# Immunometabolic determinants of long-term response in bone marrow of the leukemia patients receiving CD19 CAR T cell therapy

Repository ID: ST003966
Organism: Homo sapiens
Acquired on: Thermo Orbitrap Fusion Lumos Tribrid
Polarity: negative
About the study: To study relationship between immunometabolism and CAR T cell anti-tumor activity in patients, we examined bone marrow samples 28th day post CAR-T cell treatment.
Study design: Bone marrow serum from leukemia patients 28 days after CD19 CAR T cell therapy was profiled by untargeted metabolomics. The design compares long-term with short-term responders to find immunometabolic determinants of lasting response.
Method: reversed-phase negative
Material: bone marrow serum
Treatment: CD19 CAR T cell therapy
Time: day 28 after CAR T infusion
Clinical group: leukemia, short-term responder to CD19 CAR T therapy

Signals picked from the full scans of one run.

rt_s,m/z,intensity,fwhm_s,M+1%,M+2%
104,219.8455,3.1e5,5,-,-
104,197.9402,2.5e5,8,-,-
104,215.8685,2.1e5,5,-,-
104,221.8425,2.0e5,5,-,-
104,125.8732,1.9e5,7,-,-
105,255.8222,8.8e5,6,-,-
105,112.9902,7.7e5,4,-,-
105,112.9920,3.5e5,5,-,-
105,259.8162,3.0e5,6,-,-
105,164.9476,2.0e5,5,-,-
105,302.0519,7.5e5,4,12,-
106,320.0625,1.1e6,4,12,-
106,189.0405,7.5e5,3,7,-
106,342.0444,3.6e5,4,16,-
106,241.8826,2.8e5,6,-,-
106,179.0031,5.4e5,7,-,-
106,201.8021,4.5e5,7,-,-
106,211.0139,3.4e5,4,-,-
106,204.9968,2.8e5,6,-,-
107,265.9668,9.7e5,6,7,-
107,189.0319,5.5e5,6,-,-
107,218.9484,5.3e5,6,-,-
107,255.9381,3.5e5,7,-,-
107,210.9404,2.9e5,6,-,-
107,143.0264,2.5e5,6,-,-
107,339.0785,2.9e5,5,-,-
107,353.9664,2.5e5,5,-,-
107,249.9034,2.5e5,5,-,-
107,220.9454,2.0e5,6,-,-
108,285.8800,1.3e6,5,6,12
108,327.0054,1.2e6,4,11,7
108,220.9696,1.1e6,4,9,-
108,287.0600,1.1e6,5,9,-
108,239.9437,7.7e5,4,-,-
108,202.9779,6.2e5,5,-,-
108,440.0415,5.5e5,4,18,-
108,267.0541,5.3e5,4,-,-
108,297.0150,5.1e5,4,-,-
108,203.9669,5.0e5,4,-,-
108,309.0422,4.8e5,5,-,-
108,303.0263,4.2e5,4,-,-
108,281.0430,4.2e5,4,-,-
108,331.9844,4.1e5,4,-,-
108,403.0950,4.0e5,4,12,-
108,409.1121,3.9e5,4,-,-
108,462.0235,3.3e5,4,29,-
108,260.9622,3.1e5,6,-,-
108,200.9823,2.9e5,4,-,-
108,471.0391,2.8e5,4,26,-
108,318.9975,2.8e5,4,-,-
108,241.9408,2.7e5,4,-,-
108,479.9868,2.7e5,4,30,-
108,299.0160,2.5e5,4,-,-
108,279.8905,2.4e5,5,-,-
108,294.0123,2.3e5,4,-,-
108,281.0520,2.0e5,4,-,-
108,527.9738,2.0e5,5,25,-
109,271.9232,9.6e5,5,-,-
109,102.0276,8.3e5,4,-,-
109,280.9389,7.4e5,5,9,22
109,262.9757,5.1e5,6,-,-
109,264.0718,3.7e5,4,-,-
109,153.8686,3.2e5,6,-,-
109,488.0287,2.8e5,6,19,-
109,304.0275,2.5e5,4,-,-
109,415.9573,2.1e5,4,-,-
109,119.0321,4.1e5,4,-,-
109,302.9211,3.4e5,6,-,-
110,261.0529,2.9e5,3,-,-
111,314.0665,6.4e5,5,14,7
112,173.0092,7.6e5,5,7,-
112,412.0613,5.3e5,3,17,-
112,432.9678,3.5e5,18,17,-
112,256.0307,2.3e5,3,-,-
112,276.0175,2.2e5,4,-,-
112,238.0201,2.0e5,3,-,-
113,289.9821,1.2e6,4,9,12
113,216.9094,6.6e5,16,-,-
113,194.9276,3.8e5,12,-,-
113,196.8852,3.6e5,24,-,-
113,129.0193,3.4e5,5,-,-
113,154.9188,2.9e5,17,-,-
113,326.9719,2.7e5,4,-,-
113,369.9387,2.7e5,4,-,-
113,357.9695,2.6e5,3,-,-
113,273.9968,2.4e5,3,-,-
113,258.0263,2.3e5,3,-,-
113,130.0873,2.3e5,3,-,-
114,225.0628,4.1e5,5,9,-
115,117.9287,4.8e5,64,-,-
115,164.9475,3.7e5,23,-,-
115,115.9207,3.3e5,44,-,-
115,281.8859,2.2e5,4,-,-
115,257.8192,1.4e6,8,-,-
115,219.8455,5.7e5,8,-,-
115,162.8935,2.2e5,241,-,-
115,186.9295,2.1e5,30,-,-
116,241.8826,6.2e5,11,-,-
116,259.8161,4.8e5,8,-,-
116,225.8974,4.0e5,9,-,-
116,157.8631,3.6e5,10,-,-
116,265.8509,2.2e5,7,-,-
116,159.8602,2.0e5,10,-,-
116,204.8927,1.1e6,11,-,-
116,205.8397,1.0e6,7,-,-
116,207.8367,9.2e5,7,-,-
116,160.8422,8.3e5,12,-,-
116,162.8392,7.5e5,13,5,35
116,215.8685,5.0e5,7,-,-
116,125.8732,3.8e5,8,-,-
116,209.8338,3.4e5,7,-,-
116,201.8020,3.1e5,7,-,-
116,272.8802,2.5e5,9,-,-
116,127.8703,2.3e5,8,-,-
117,221.8425,3.8e5,8,-,-
117,217.8655,3.1e5,7,-,-
120,130.0510,8.0e5,4,5,-
120,260.0233,1.2e6,7,10,5
121,227.9050,9.0e5,4,-,-
121,229.9020,5.9e5,4,-,-
121,238.0582,2.1e5,5,-,-
121,247.9625,6.9e5,4,-,-
121,171.0276,5.8e5,4,6,-
121,210.9727,5.6e5,4,-,-
121,185.9626,3.8e5,4,-,-
121,237.9337,3.3e5,4,-,-
121,202.9651,2.5e5,4,-,-
121,103.0401,2.1e5,4,-,-
121,297.0096,1.9e5,3,-,-
123,296.0620,2.5e5,4,-,-
123,326.9719,2.3e5,7,-,-
124,412.0613,8.3e5,4,16,-
124,369.1147,5.5e5,3,18,-
124,258.0263,5.2e5,4,-,-
124,130.0873,5.1e5,4,7,-
124,282.0302,3.7e5,4,-,-
124,275.0098,2.4e5,5,-,-
124,215.0327,2.3e5,5,-,-
125,256.0307,5.2e5,5,-,-
125,273.9968,4.7e5,4,11,35
125,276.0175,4.6e5,5,10,17
125,238.0201,4.4e5,4,-,-
125,360.0991,3.5e5,3,-,-
125,283.0294,3.5e5,4,-,-
125,357.9695,3.3e5,5,17,-
125,334.0082,2.9e5,5,16,-
125,406.1050,2.5e5,3,19,-
125,123.9464,2.4e5,5,-,-
125,263.0440,2.2e5,4,-,-
125,363.1074,1.9e5,3,-,-
127,100.9336,2.2e5,46,-,-
129,257.8192,8.6e5,28,-,-
129,221.8425,3.3e5,28,-,-
129,259.8162,2.9e5,25,-,-
130,195.8111,1.2e6,21,2,-
130,255.8223,8.7e5,26,-,-
130,207.8368,8.5e5,26,-,-
130,205.8397,8.5e5,26,-,-
132,219.8455,4.9e5,29,-,-
132,209.8338,2.5e5,9,-,-
134,161.0456,3.5e5,14,8,-
135,237.9337,2.6e5,5,-,-
135,185.9626,2.4e5,5,-,-
136,210.9727,8.1e5,5,-,-
136,227.9050,8.0e5,5,3,63
136,247.9625,7.9e5,4,5,-
136,171.0276,5.3e5,5,-,-
141,225.8974,4.6e5,30,-,-
142,217.8656,3.8e5,28,-,-
143,181.0368,4.6e5,4,8,-
146,229.8743,2.1e5,29,-,-
147,215.8685,5.8e5,18,-,-
149,207.9312,6.9e5,124,3,-
150,114.9517,6.5e5,48,-,-
152,144.0667,2.4e5,5,-,-
154,182.0459,3.7e5,7,8,-
156,284.9731,5.4e5,6,8,18
156,171.0276,1.1e6,6,6,-
156,103.0401,7.9e5,5,5,4
156,229.0694,7.0e5,4,9,-
156,297.0097,7.0e5,4,10,6
156,271.9993,5.8e5,4,11,-
156,259.9988,5.4e5,3,-,-
156,247.9626,4.9e5,6,6,-
156,232.9980,4.2e5,6,7,-
156,227.9050,4.0e5,7,-,-
156,185.9626,3.6e5,6,-,-
156,160.9988,3.3e5,5,-,-
156,229.9020,2.8e5,6,-,-
156,258.9739,2.4e5,5,-,-
156,202.9648,2.2e5,6,-,-
156,271.0102,2.1e5,4,-,-
156,288.9502,2.0e5,6,-,-
164,207.8368,6.2e5,59,-,-
164,209.8338,1.9e5,65,-,-
164,215.8685,5.0e5,85,-,-
164,217.8656,3.0e5,85,-,-
165,121.0444,2.7e5,2,-,-
174,190.9047,2.3e5,90,-,-
183,181.0368,9.7e5,5,7,-
183,205.8398,6.6e5,78,-,-
183,195.8111,5.8e5,34,-,-
183,196.9572,2.1e5,90,-,-
183,239.9031,4.1e5,122,-,-
185,129.0194,3.0e5,8,-,-
191,188.9077,5.8e5,120,-,-
192,114.9517,7.9e5,45,-,-
192,202.9133,4.2e5,90,-,-
192,315.8641,3.6e5,119,-,-
221,278.8741,3.3e5,90,-,-
225,114.9517,8.0e5,20,-,-
228,165.0418,5.7e5,8,7,-
228,334.9115,2.5e5,89,-,-
231,328.8947,2.2e5,90,12,-
239,183.0276,2.7e5,10,-,-
239,170.8334,2.0e5,121,-,-
241,268.9783,3.3e5,10,9,-
249,117.0557,2.8e5,9,-,-
250,438.0873,9.9e5,5,-,-
250,308.9846,2.1e5,10,-,-
251,165.0751,1.2e6,6,9,-
251,164.0718,1.1e6,6,-,-
251,439.0902,6.4e5,6,19,7
251,233.0626,5.0e5,8,9,-
251,232.0592,4.5e5,8,-,-
251,293.0142,4.4e5,8,9,-
251,430.0770,3.9e5,6,41,19
251,292.0109,3.7e5,9,-,-
251,429.0722,3.5e5,6,-,-
251,291.0185,3.1e5,9,15,-
251,317.0167,3.1e5,8,-,-
251,506.0745,2.1e5,6,-,-
251,385.9976,2.0e5,10,-,-
251,475.0768,2.0e5,6,-,-
251,295.0331,3.6e5,8,10,-
251,437.0844,3.4e5,6,-,-
251,273.0077,3.4e5,8,9,-
251,368.9953,3.3e5,9,-,-
251,272.0044,3.1e5,8,-,-
251,290.0152,3.1e5,9,-,-
251,294.0299,2.9e5,8,-,-
251,316.0149,2.7e5,8,-,-
251,311.0055,2.7e5,10,-,-
251,310.0009,2.1e5,9,-,-
252,367.9925,3.0e5,9,-,-
252,387.0007,2.7e5,11,-,-
260,165.0418,3.3e5,9,7,-
278,114.9517,8.8e5,73,-,-
278,217.8656,2.3e5,90,-,-
278,116.9473,2.2e5,219,-,-
279,142.9466,5.6e5,94,-,-
279,171.9413,2.4e5,96,11,12
279,248.9189,7.3e5,92,-,-
279,162.8392,4.7e5,90,-,-
288,188.9077,5.9e5,91,-,-
288,278.8742,4.4e5,89,-,-
288,197.8082,3.8e5,43,-,-
288,195.8112,3.1e5,42,-,-
288,196.9573,2.1e5,91,-,-
292,199.9363,6.3e5,95,-,-
292,315.8642,3.5e5,91,-,-
292,352.8748,2.7e5,89,-,-
292,200.9332,7.2e5,95,-,-
292,202.9133,4.7e5,91,-,-
292,205.8398,4.2e5,85,-,-
292,207.8368,4.1e5,55,-,-
292,144.9424,2.9e5,95,-,-
292,328.8947,2.6e5,91,-,-
292,190.9047,2.3e5,91,-,-
300,114.9517,8.6e5,47,-,-
300,197.9404,9.6e5,95,-,-
301,196.9413,1.0e6,95,3,-
301,215.8686,3.5e5,89,-,-
304,121.0445,2.9e5,150,-,-
308,587.1264,1.1e6,2,23,4
309,571.1312,3.8e5,2,-,-
310,266.9238,1.9e5,91,-,-
311,293.1146,3.4e5,3,13,-
314,168.0303,7.6e5,5,7,-
314,212.0201,2.9e5,5,11,-
317,611.1377,2.0e5,3,21,-
318,309.1095,4.5e5,3,17,-
319,465.5835,2.4e5,3,41,-
319,627.1328,2.9e5,3,-,-
320,572.1153,3.6e5,2,25,-
323,334.9116,2.9e5,91,-,-
323,588.1104,8.2e5,2,21,-
323,154.9467,3.7e5,95,-,-
324,458.0782,2.6e5,2,-,-
324,170.8334,2.1e5,90,-,-
325,343.0673,3.3e5,3,17,-
326,195.0525,4.9e5,3,-,-
326,117.0557,4.3e5,5,-,-
326,224.9886,2.5e5,3,-,-
329,194.0460,1.2e6,3,9,-
331,160.8422,5.3e5,91,-,-
331,225.0882,2.7e5,2,-,-
331,355.0897,2.0e5,3,-,-
333,286.0908,2.7e5,2,-,-
333,308.0258,2.3e5,3,-,-
333,211.0837,2.0e5,11,-,-
334,382.1006,4.3e5,3,13,-
334,219.8456,3.0e5,90,-,-
334,221.8426,2.1e5,90,-,-
334,310.1160,2.0e5,2,-,-
335,257.8193,3.8e5,89,-,-
335,255.8223,3.8e5,89,-,-
336,225.8975,3.4e5,92,-,-
337,274.0027,9.2e5,5,9,5
337,206.9968,2.8e5,3,-,-
339,513.1951,3.9e5,2,18,-
340,121.0445,3.1e5,25,-,-
340,253.1195,4.2e5,3,-,-
340,216.9812,3.1e5,5,-,-
342,693.8017,5.8e5,3,64,-
343,224.9885,4.9e5,3,-,-
343,185.0432,4.4e5,3,-,-
344,309.0455,5.6e5,3,-,-
344,348.9901,1.9e5,3,-,-
345,180.0290,1.9e5,2,-,-
345,407.0035,4.1e5,4,23,13
345,121.0444,3.3e5,12,-,-
346,194.0458,1.1e6,3,-,-
346,116.0505,1.1e6,2,-,-
346,942.3441,1.0e6,3,41,13
346,261.0410,9.6e5,3,14,38
346,655.2266,9.5e5,2,39,-
346,142.0661,6.3e5,2,-,-
346,333.0405,6.0e5,3,17,-
346,583.0927,5.8e5,3,36,-
346,329.0262,5.5e5,3,17,103
346,649.2096,5.4e5,2,-,-
346,665.1815,5.4e5,2,-,-
346,145.0506,5.3e5,3,-,-
346,710.1793,5.3e5,2,41,-
346,497.1419,5.3e5,3,25,-
346,356.0248,4.9e5,3,-,-
346,552.0948,4.7e5,2,32,-
346,355.0254,4.7e5,3,-,-
346,348.0050,4.6e5,3,-,-
346,491.1248,4.4e5,2,29,-
346,225.0644,4.3e5,3,11,-
346,506.0889,4.1e5,2,-,-
346,489.1065,4.1e5,2,29,-
346,349.0125,4.1e5,3,15,29
346,231.0873,4.0e5,4,10,-
346,741.1775,3.8e5,2,-,-
346,339.0574,3.7e5,4,15,-
346,672.1954,3.5e5,2,-,-
346,507.0959,3.4e5,2,-,-
346,514.1095,3.3e5,2,-,-
346,469.0996,3.1e5,2,-,-
346,487.1125,3.1e5,2,-,-
346,523.1413,3.0e5,2,-,-
346,481.6595,3.0e5,2,41,-
346,513.1099,2.9e5,2,-,-
346,204.0799,2.3e5,2,-,-
346,445.1285,2.2e5,2,-,-
346,505.0765,2.2e5,2,-,-
346,365.1351,2.2e5,3,22,-
346,394.0104,2.2e5,3,-,-
346,565.0876,2.1e5,3,-,-
346,317.0629,2.1e5,3,22,-
346,501.6326,2.0e5,2,40,-
346,311.0154,1.9e5,3,-,-
346,425.0087,4.7e5,4,22,-
347,152.1168,6.8e5,3,7,-
347,176.0387,3.0e5,3,-,-
349,262.9867,5.2e5,3,9,-
350,343.0672,3.5e5,3,16,-
351,324.0727,2.4e5,2,-,-
351,206.9727,6.8e5,282,-,-
351,256.9552,4.0e5,32,-,-
351,331.0608,3.0e5,3,-,-
352,334.9115,2.6e5,32,-,-
352,194.0572,1.0e6,3,10,-
352,558.7295,2.1e5,2,40,-
352,247.0450,2.0e5,2,-,-
353,249.0381,2.8e5,3,-,-
353,135.0452,2.3e5,3,-,-
353,163.0402,1.9e5,3,-,-
353,328.8946,2.2e5,32,-,-
354,109.0295,3.9e5,6,7,-
355,259.1299,2.7e5,3,-,-
356,224.0565,4.2e5,2,-,-
357,157.0507,4.0e5,3,-,-
357,411.1276,2.5e5,2,-,-
358,121.0295,5.1e5,3,-,-
358,156.0667,2.4e5,3,-,-
358,246.9919,1.1e6,3,8,5
358,209.0679,4.2e5,3,-,-
359,571.3004,2.0e5,3,26,-
360,129.0557,3.8e5,64,8,-
360,222.0772,1.9e5,3,-,-
361,181.9918,4.4e5,3,-,-
361,281.1119,2.5e5,3,-,-
362,166.1325,8.6e5,3,8,-
362,369.0828,2.1e5,2,-,-
362,319.1037,4.1e5,3,-,-
363,903.4697,8.3e5,3,45,14
